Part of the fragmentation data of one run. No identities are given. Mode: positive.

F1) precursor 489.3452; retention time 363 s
220.931,64% 234.167,91% 263.133,77% 264.195,64% 287.161,60% 294.151,69% 315.133,61% 357.170,62% 369.141,65% 383.187,60% 421.342,58% 444.880,66% 462.277,60% 469.256,62% 482.727,82% 486.500,84% 486.970,58% 487.332,100%

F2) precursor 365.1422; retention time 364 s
158.963,73% 163.091,65% 171.101,67% 222.120,77% 231.213,100% 278.894,63% 285.119,73% 293.173,60% 307.872,72% 312.214,73% 312.291,90% 317.148,88% 325.146,62% 325.300,70% 335.916,62% 341.912,75% 345.217,73% 363.352,70%

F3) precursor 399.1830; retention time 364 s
119.084,34% 142.934,34% 176.911,44% 199.071,34% 212.967,34% 261.873,28% 283.255,30% 293.183,30% 296.293,95% 297.302,100% 329.181,31% 346.195,30% 354.225,30% 357.141,55% 357.172,41% 360.205,49% 379.738,49% 382.168,29%

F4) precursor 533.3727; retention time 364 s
137.133,61% 175.846,69% 177.134,86% 186.116,79% 202.175,77% 209.162,64% 213.068,67% 227.136,61% 247.019,70% 248.826,70% 269.222,70% 289.203,87% 413.682,67% 425.196,67% 443.141,66% 513.773,63% 530.522,100% 531.308,96%

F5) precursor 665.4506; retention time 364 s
87.079,23% 95.086,23% 171.112,24% 229.158,22% 307.851,28% 325.235,26% 356.948,20% 365.128,43% 462.226,25% 529.734,20% 565.365,23% 578.490,23% 583.336,24% 645.368,22% 649.461,21% 662.449,21% 663.419,22% 665.442,100%

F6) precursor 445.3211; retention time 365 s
95.041,73% 173.136,81% 191.111,69% 210.121,85% 228.199,68% 250.130,60% 255.000,61% 287.181,74% 355.136,71% 376.174,85% 377.138,100% 403.145,87% 415.241,73% 419.185,82% 422.232,61% 427.171,65% 434.236,74% 438.228,76%

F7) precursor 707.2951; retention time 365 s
83.084,22% 159.096,19% 175.093,20% 187.113,30% 227.137,19% 303.138,21% 365.136,100% 366.140,30% 389.213,24% 411.163,25% 503.115,25% 517.336,22% 571.263,20% 603.127,21% 644.409,19% 704.417,26% 704.461,22% 705.424,31%

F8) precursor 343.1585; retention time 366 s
87.047,55% 105.033,71% 143.148,11% 163.079,100% 164.080,74% 165.078,46% 223.070,19% 261.217,34% 273.149,27% 285.136,37% 296.287,40% 297.085,37% 297.967,31% 301.907,35% 319.907,23% 321.153,6% 341.273,65% 341.350,29%

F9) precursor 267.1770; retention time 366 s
96.060,11% 97.101,26% 98.984,100% 109.105,30% 119.990,38% 134.104,40% 140.993,20% 155.160,25% 211.117,30% 215.149,13% 223.073,24% 232.078,40% 237.125,34% 244.121,29% 244.893,26% 250.177,40% 252.153,18% 263.049,23%

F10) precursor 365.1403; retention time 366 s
195.133,5% 199.007,6% 220.066,6% 230.198,6% 281.070,5% 293.265,5% 300.892,5% 306.722,5% 322.676,5% 335.668,7% 336.207,6% 340.917,5% 343.698,6% 345.189,5% 347.324,6% 363.159,6% 363.189,6% 365.137,100%

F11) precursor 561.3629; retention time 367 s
103.079,83% 133.081,78% 161.121,91% 227.095,81% 234.834,81% 264.195,84% 269.239,81% 271.161,79% 287.201,83% 308.920,92% 376.208,98% 507.513,100% 511.311,89% 535.260,86% 535.665,81% 558.690,86% 559.319,84% 559.682,81%

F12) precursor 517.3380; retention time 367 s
153.138,58% 171.148,89% 177.116,59% 184.084,82% 217.108,64% 236.095,58% 236.150,72% 334.809,76% 355.286,64% 363.178,64% 373.705,72% 374.190,68% 403.185,55% 407.245,64% 459.257,57% 514.107,74% 515.245,84% 517.337,100%

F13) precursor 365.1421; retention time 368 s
85.099,76% 97.064,86% 149.131,76% 179.097,71% 186.094,69% 215.105,79% 219.010,74% 227.955,100% 270.136,93% 308.688,74% 317.017,76% 319.156,85% 326.150,76% 334.673,90% 351.204,91% 355.195,78% 358.196,85% 363.189,72%

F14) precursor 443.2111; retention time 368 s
135.050,65% 142.941,71% 177.006,68% 191.113,64% 222.963,52% 315.202,62% 323.244,52% 324.321,75% 327.200,64% 347.175,51% 359.228,57% 363.253,55% 386.108,81% 399.166,57% 423.074,51% 425.294,58% 437.944,61% 441.254,100%

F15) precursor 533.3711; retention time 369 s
188.098,55% 200.119,50% 206.144,47% 217.119,49% 240.027,45% 327.185,48% 330.966,44% 353.215,52% 363.207,40% 381.246,41% 426.258,54% 471.303,44% 523.295,56% 523.800,46% 529.802,53% 531.062,46% 531.616,54% 533.364,100%

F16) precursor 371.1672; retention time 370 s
97.105,72% 184.175,72% 221.045,84% 277.292,70% 287.049,74% 288.922,100% 297.088,70% 301.101,72% 305.083,72% 309.874,79% 311.174,74% 317.038,93% 328.195,70% 337.239,75% 337.323,81% 352.259,88% 354.326,68% 360.658,84%

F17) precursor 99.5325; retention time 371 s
79.018,93% 88.019,100% 88.033,100% 97.025,80%

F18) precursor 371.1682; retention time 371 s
113.949,57% 121.119,74% 137.133,79% 179.171,57% 213.202,60% 219.101,74% 220.777,61% 327.192,54% 329.896,60% 336.343,54% 342.205,71% 347.194,56% 347.238,53% 353.271,64% 354.331,100% 355.313,72% 355.341,65% 369.308,69%

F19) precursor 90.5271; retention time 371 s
79.014,86% 85.517,40% 88.023,100% 88.579,38% 90.525,52%

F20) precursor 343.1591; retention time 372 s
105.032,27% 107.089,15% 131.877,12% 143.083,18% 157.080,19% 163.074,100% 164.078,17% 206.919,18% 214.068,13% 227.100,15% 312.160,14% 313.180,19% 323.201,18% 324.192,12% 327.196,11% 333.183,13% 341.210,11% 341.331,12%

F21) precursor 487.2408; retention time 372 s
89.060,61% 105.067,64% 133.079,46% 208.202,49% 298.017,53% 352.195,54% 383.152,77% 401.160,93% 419.180,67% 420.196,52% 437.180,100% 442.200,53% 445.252,56% 447.239,49% 453.278,46% 463.248,52% 465.198,46% 484.799,55%

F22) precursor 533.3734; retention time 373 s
147.100,30% 157.083,27% 203.058,29% 206.147,26% 223.141,27% 244.177,33% 259.045,33% 307.181,38% 411.294,26% 420.195,28% 498.592,26% 503.314,33% 511.004,38% 511.998,31% 519.100,28% 531.261,100% 531.304,67% 531.800,28%

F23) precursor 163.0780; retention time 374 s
91.061,38% 97.989,43% 105.031,100% 122.110,14% 135.043,38% 148.081,44%

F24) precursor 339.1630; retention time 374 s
85.102,18% 142.941,16% 158.006,14% 175.140,14% 257.189,13% 270.899,14% 273.093,14% 275.233,16% 287.235,14% 292.894,15% 299.052,14% 299.153,16% 317.166,28% 337.107,20% 337.165,19% 337.235,15% 337.276,19% 339.160,100%

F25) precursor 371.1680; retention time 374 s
83.086,77% 95.087,100% 135.050,72% 145.079,77% 173.070,52% 257.087,55% 283.258,80% 288.932,60% 309.279,82% 319.304,63% 328.215,73% 330.384,68% 354.341,93% 355.083,93% 355.240,58% 369.173,72% 369.288,78% 369.339,83%

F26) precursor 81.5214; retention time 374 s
79.018,100%

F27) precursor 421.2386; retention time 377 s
140.910,18% 141.090,21% 146.981,58% 147.996,18% 203.038,39% 221.053,72% 222.060,17% 248.155,18% 294.898,18% 321.143,100% 322.141,19% 329.816,18% 341.269,44% 342.275,18% 343.270,24% 358.324,20% 365.136,35% 419.281,18%

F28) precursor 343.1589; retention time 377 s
75.000,5% 77.093,7% 105.034,38% 106.033,5% 139.056,4% 153.015,5% 163.075,100% 164.078,21% 165.091,5% 193.164,5% 203.197,5% 217.143,5% 221.114,5% 232.906,5% 325.278,5% 327.297,4% 341.162,5% 341.265,5%

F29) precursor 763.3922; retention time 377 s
146.982,6% 158.970,4% 160.153,5% 221.052,8% 223.129,4% 321.143,14% 322.140,8% 365.130,12% 365.159,6% 367.133,4% 421.233,100% 421.294,4% 421.799,4% 422.231,20% 423.237,10% 467.224,4% 759.802,5% 760.456,4%

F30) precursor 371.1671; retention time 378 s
93.070,41% 97.101,41% 109.096,38% 123.121,34% 136.917,40% 242.217,31% 243.215,34% 283.271,38% 285.061,37% 294.195,50% 319.309,44% 328.206,39% 337.314,33% 350.161,55% 354.364,43% 369.308,31% 369.359,45% 371.167,100%

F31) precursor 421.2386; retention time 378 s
108.013,35% 146.984,66% 147.977,32% 194.937,32% 196.936,32% 203.044,31% 221.055,97% 302.155,36% 321.142,89% 322.162,36% 323.348,37% 341.270,100% 342.265,44% 359.216,32% 394.160,35% 394.859,36% 412.219,39% 419.279,36%

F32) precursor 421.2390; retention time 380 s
146.983,69% 155.102,35% 164.993,35% 203.041,87% 221.050,52% 221.131,36% 226.932,38% 253.135,35% 308.859,37% 321.145,89% 340.166,33% 341.259,100% 342.268,65% 361.175,35% 365.137,36% 376.323,33% 382.050,37% 398.713,35%

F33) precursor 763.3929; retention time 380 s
142.015,6% 201.161,6% 221.134,6% 283.020,14% 322.145,6% 331.936,7% 365.135,11% 420.313,7% 421.231,100% 422.235,30% 423.287,8% 506.347,7% 618.498,7% 759.440,9% 759.664,6% 760.947,7% 761.376,7% 761.438,6%

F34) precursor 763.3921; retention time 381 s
146.992,27% 195.068,16% 200.116,14% 261.146,14% 272.098,15% 283.019,40% 321.142,18% 337.126,14% 365.139,29% 419.235,14% 421.231,100% 422.237,39% 423.238,16% 442.190,13% 483.390,14% 610.331,15% 727.810,14% 760.630,14%

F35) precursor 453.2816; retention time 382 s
80.948,27% 95.053,22% 136.919,25% 142.935,28% 154.870,29% 173.112,25% 175.001,29% 227.211,34% 277.140,25% 351.146,30% 369.165,33% 371.159,41% 373.716,21% 387.171,24% 418.163,33% 423.180,24% 430.186,29% 453.284,100%

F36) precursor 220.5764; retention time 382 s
90.974,73% 105.031,32% 106.038,23% 119.084,30% 132.978,28% 133.111,44% 163.071,35% 172.119,31% 179.001,40% 205.157,22% 209.064,100% 218.072,30%

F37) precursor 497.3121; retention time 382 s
90.977,59% 132.090,71% 172.093,64% 223.970,65% 323.151,60% 334.186,60% 365.220,73% 371.166,71% 404.279,100% 431.236,62% 431.835,80% 435.347,63% 441.693,60% 464.284,82% 470.738,63% 475.953,67% 494.285,71% 495.313,96%

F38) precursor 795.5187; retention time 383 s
173.130,14% 201.164,12% 261.085,15% 265.013,12% 301.029,12% 374.933,12% 455.351,12% 457.327,13% 601.267,12% 675.444,14% 675.473,15% 732.729,12% 757.672,14% 767.007,12% 792.432,22% 793.428,15% 793.485,15% 795.512,100%

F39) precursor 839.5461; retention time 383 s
115.075,79% 163.101,79% 189.120,91% 193.131,79% 281.184,74% 282.048,72% 301.216,74% 314.692,72% 365.142,78% 365.220,81% 371.176,100% 420.828,74% 479.129,78% 511.310,83% 539.104,81% 632.340,78% 725.319,79% 828.476,86%

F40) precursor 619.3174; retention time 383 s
125.097,64% 153.057,66% 209.099,64% 251.090,100% 257.078,66% 276.128,66% 390.312,62% 413.274,75% 419.222,64% 496.366,68% 499.367,95% 500.360,78% 539.459,63% 555.338,68% 586.347,74% 608.751,81% 616.809,73% 617.683,67%

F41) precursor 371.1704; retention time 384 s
83.087,68% 107.072,66% 109.103,80% 123.115,56% 156.137,61% 165.137,66% 204.031,70% 208.171,55% 210.196,62% 253.186,61% 257.904,65% 283.275,69% 326.309,77% 352.318,100% 369.099,59% 369.259,75% 369.289,93% 369.348,65%

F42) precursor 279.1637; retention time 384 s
90.977,21% 121.106,19% 123.075,18% 135.059,20% 147.115,23% 149.024,100% 150.024,31% 165.134,15% 165.183,19% 213.931,38% 220.107,27% 221.114,18% 225.187,18% 236.994,18% 238.935,18% 245.226,13% 259.090,16% 263.242,14%

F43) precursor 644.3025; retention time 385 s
227.204,14% 243.128,10% 351.286,10% 363.246,9% 365.136,100% 365.183,12% 366.138,18% 367.164,10% 411.271,9% 421.219,17% 450.691,11% 545.225,10% 561.403,19% 562.400,12% 625.448,17% 630.136,11% 641.435,12% 641.710,9%

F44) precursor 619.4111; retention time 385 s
89.060,7% 95.070,6% 139.096,6% 153.086,9% 166.030,7% 193.076,6% 221.138,7% 256.106,6% 384.750,8% 421.677,6% 455.327,7% 455.360,8% 598.029,7% 615.353,6% 617.037,7% 617.364,11% 617.727,6% 619.402,100%

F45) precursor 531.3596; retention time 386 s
89.061,44% 97.103,39% 201.142,41% 227.205,35% 301.123,36% 331.227,45% 332.237,41% 423.222,35% 427.306,37% 447.261,47% 490.249,45% 490.672,43% 497.248,37% 529.316,38% 529.332,98% 529.347,100% 529.629,34% 529.837,45%

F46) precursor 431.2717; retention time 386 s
90.978,33% 166.091,41% 177.107,39% 183.074,42% 195.037,35% 208.964,51% 223.064,43% 227.208,37% 288.200,62% 325.332,35% 341.188,34% 350.184,41% 363.148,35% 365.170,47% 369.278,39% 379.169,34% 379.196,35% 429.329,100%

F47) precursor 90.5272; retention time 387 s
79.017,54% 80.075,11% 88.021,100%

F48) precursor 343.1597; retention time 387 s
91.053,12% 105.032,51% 156.993,13% 163.075,100% 164.111,19% 171.054,16% 204.199,13% 216.923,14% 232.924,15% 269.212,12% 274.916,11% 284.193,13% 300.171,13% 301.144,49% 301.827,10% 308.102,15% 341.210,11% 341.274,22%

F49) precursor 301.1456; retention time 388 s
93.070,47% 107.066,46% 177.128,43% 177.170,72% 194.901,55% 221.105,49% 236.856,64% 243.131,43% 245.075,100% 253.813,51% 256.959,48% 264.799,51% 265.256,57% 265.279,52% 278.987,61% 279.080,49% 281.237,43% 285.229,41%

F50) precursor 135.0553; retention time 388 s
134.946,16% 135.053,100%

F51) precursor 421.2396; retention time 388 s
85.104,28% 146.978,47% 153.056,27% 165.104,32% 169.109,27% 221.065,32% 223.896,24% 261.046,25% 309.237,23% 321.137,25% 322.169,25% 340.149,23% 341.265,23% 341.342,23% 379.172,31% 419.193,26% 419.257,100% 419.734,23%

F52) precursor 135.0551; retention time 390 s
117.999,21% 120.006,25% 121.856,20% 135.052,100%

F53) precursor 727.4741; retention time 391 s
233.206,50% 271.111,44% 271.148,44% 287.148,100% 297.116,47% 303.148,41% 405.276,49% 451.709,50% 479.337,43% 641.326,40% 723.434,40% 723.932,46% 724.323,43% 724.408,60% 724.519,82% 724.853,55% 725.489,40% 725.501,55%

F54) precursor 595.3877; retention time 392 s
89.077,16% 127.116,15% 165.101,12% 218.916,12% 227.198,21% 253.813,15% 265.110,12% 289.152,12% 365.132,12% 383.669,12% 510.263,12% 517.365,42% 592.405,17% 593.035,13% 593.333,16% 593.369,19% 593.873,15% 595.382,100%

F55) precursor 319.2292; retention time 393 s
107.072,64% 135.050,52% 201.119,57% 234.904,46% 250.173,54% 251.080,46% 253.085,100% 302.207,59% 317.212,46%

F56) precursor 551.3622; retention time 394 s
97.103,66% 155.100,61% 227.199,54% 254.930,63% 266.112,54% 455.733,61% 465.252,67% 471.273,57% 512.331,61% 519.255,54% 536.995,56% 546.432,51% 548.382,67% 548.861,69% 549.014,66% 549.339,100% 549.382,52% 549.719,61%

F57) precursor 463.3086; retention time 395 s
165.093,70% 191.956,84% 193.115,90% 199.144,71% 209.053,76% 309.189,75% 311.964,81% 378.224,76% 387.236,71% 415.184,67% 421.268,75% 433.221,68% 440.228,100% 443.287,79% 445.320,76% 452.787,89% 453.211,68% 460.786,81%

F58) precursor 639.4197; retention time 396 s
89.059,53% 177.112,44% 184.072,56% 221.132,53% 227.121,40% 227.145,40% 240.234,44% 278.194,53% 304.701,44% 322.058,42% 458.944,50% 553.311,100% 562.777,40% 628.301,40% 635.720,52% 636.316,43% 636.718,43% 637.310,47%

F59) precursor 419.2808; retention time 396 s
139.106,9% 227.202,10% 228.196,7% 271.193,8% 294.127,7% 301.149,9% 321.092,10% 321.160,8% 333.169,9% 341.265,8% 354.300,7% 374.305,8% 380.250,10% 395.179,10% 398.221,7% 408.196,10% 413.177,8% 419.276,100%

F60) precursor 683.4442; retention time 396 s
101.058,37% 108.083,46% 171.054,38% 192.088,37% 202.104,44% 230.155,36% 257.135,43% 290.252,47% 306.196,39% 315.215,36% 362.928,40% 381.344,43% 442.258,38% 519.228,40% 605.439,100% 680.433,50% 681.378,72% 681.426,81%

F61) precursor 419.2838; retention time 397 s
107.893,58% 125.060,76% 127.159,84% 199.091,64% 226.939,72% 234.192,66% 281.237,60% 310.127,78% 321.288,73% 322.934,67% 339.314,60% 353.261,64% 373.236,70% 393.687,100% 394.812,76% 396.176,58% 396.299,70% 409.217,61%

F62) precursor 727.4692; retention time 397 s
135.075,41% 160.116,42% 173.055,48% 175.138,39% 273.178,41% 347.009,42% 349.146,39% 375.194,39% 385.182,44% 410.191,41% 584.389,46% 616.716,49% 649.446,100% 689.943,43% 720.406,73% 723.483,62% 725.341,43% 725.498,82%

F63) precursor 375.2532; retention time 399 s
158.990,79% 170.199,88% 206.161,100% 245.068,71% 249.105,66% 278.107,14% 300.257,54% 313.261,84% 326.218,43% 333.169,71% 337.309,70% 355.934,59%

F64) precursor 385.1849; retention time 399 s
97.101,67% 127.150,54% 177.157,39% 191.172,61% 233.225,70% 267.157,34% 269.921,39% 273.155,59% 298.275,43% 314.844,50% 327.257,30% 338.342,35% 346.179,35% 349.164,63% 353.297,44% 383.187,54% 383.245,44% 383.323,100%

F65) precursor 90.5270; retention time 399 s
79.019,34% 79.521,33% 80.483,21% 88.025,100% 88.528,34% 90.527,37%

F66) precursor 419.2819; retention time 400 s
158.970,95% 177.130,81% 186.126,76% 187.020,74% 197.053,72% 227.061,91% 290.299,93% 307.202,74% 312.038,78% 315.179,74% 323.241,86% 329.194,100% 332.114,88% 339.244,81% 353.170,86% 363.189,90% 371.164,83% 374.713,74%

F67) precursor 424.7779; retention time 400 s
89.060,45% 185.143,51% 268.958,43% 279.047,44% 300.857,42% 301.140,42% 308.703,44% 311.269,40% 322.294,44% 324.325,100% 325.327,55% 335.296,42% 355.173,51% 379.180,43% 385.180,42% 386.174,61% 408.296,43% 423.217,50%

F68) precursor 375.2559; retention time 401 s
150.106,64% 179.065,87% 197.087,29% 226.921,75% 233.091,69% 244.155,53% 274.340,33% 305.177,78% 308.912,56% 313.205,49% 319.295,44% 330.210,58% 330.930,93% 334.190,60% 335.194,100% 353.862,35% 355.177,64% 357.233,75%

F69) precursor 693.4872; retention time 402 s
101.058,62% 150.926,51% 184.065,52% 189.109,50% 226.949,61% 279.203,50% 369.290,62% 383.189,51% 406.358,67% 447.328,53% 485.325,53% 577.377,58% 624.111,66% 666.416,66% 671.745,61% 676.940,51% 690.297,58% 691.406,100%

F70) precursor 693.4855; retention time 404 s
112.085,6% 218.996,6% 286.902,6% 297.230,6% 359.248,8% 375.765,8% 397.286,7% 519.347,6% 564.350,6% 589.366,6% 592.320,7% 606.786,6% 637.402,7% 649.883,7% 674.420,6% 679.889,8% 691.403,8% 693.480,100%

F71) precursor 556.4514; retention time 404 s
89.060,53% 133.083,100% 136.139,53% 139.113,56% 170.197,54% 175.154,50% 177.128,57% 221.122,55% 233.073,52% 301.280,60% 309.195,75% 371.237,59% 519.206,53% 534.309,55% 539.413,85% 552.620,61% 553.326,47% 554.306,52%

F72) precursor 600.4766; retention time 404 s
117.057,33% 133.079,57% 161.102,37% 175.141,33% 226.951,39% 248.889,35% 293.181,38% 331.198,33% 336.930,38% 381.097,73% 430.008,37% 557.629,40% 563.878,30% 570.902,36% 576.069,34% 597.375,60% 597.685,34% 600.475,100%

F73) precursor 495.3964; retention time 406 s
89.057,36% 117.091,31% 127.157,30% 131.061,27% 133.088,100% 149.138,32% 161.126,35% 177.114,46% 177.139,36% 204.913,27% 239.148,28% 257.240,28% 281.144,31% 295.213,31% 301.306,33% 327.202,41% 381.892,28% 487.844,28%

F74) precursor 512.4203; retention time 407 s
133.100,46% 177.152,51% 182.125,60% 195.112,48% 250.167,48% 327.218,50% 385.181,46% 423.185,50% 436.842,47% 441.279,47% 449.350,56% 494.297,50% 495.394,84% 497.346,59% 497.430,49% 509.302,50% 510.726,51% 512.416,100%

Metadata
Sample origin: Homo sapiens
Acquired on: maXis
This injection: material: swab of mobile phone surface; method: C18 reverse phase, ESI positive, maXis; extract: ethanol-water (1:1)
Data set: Trace detection of skin molecules on objects Volunteers 12-39 MS/MS Data
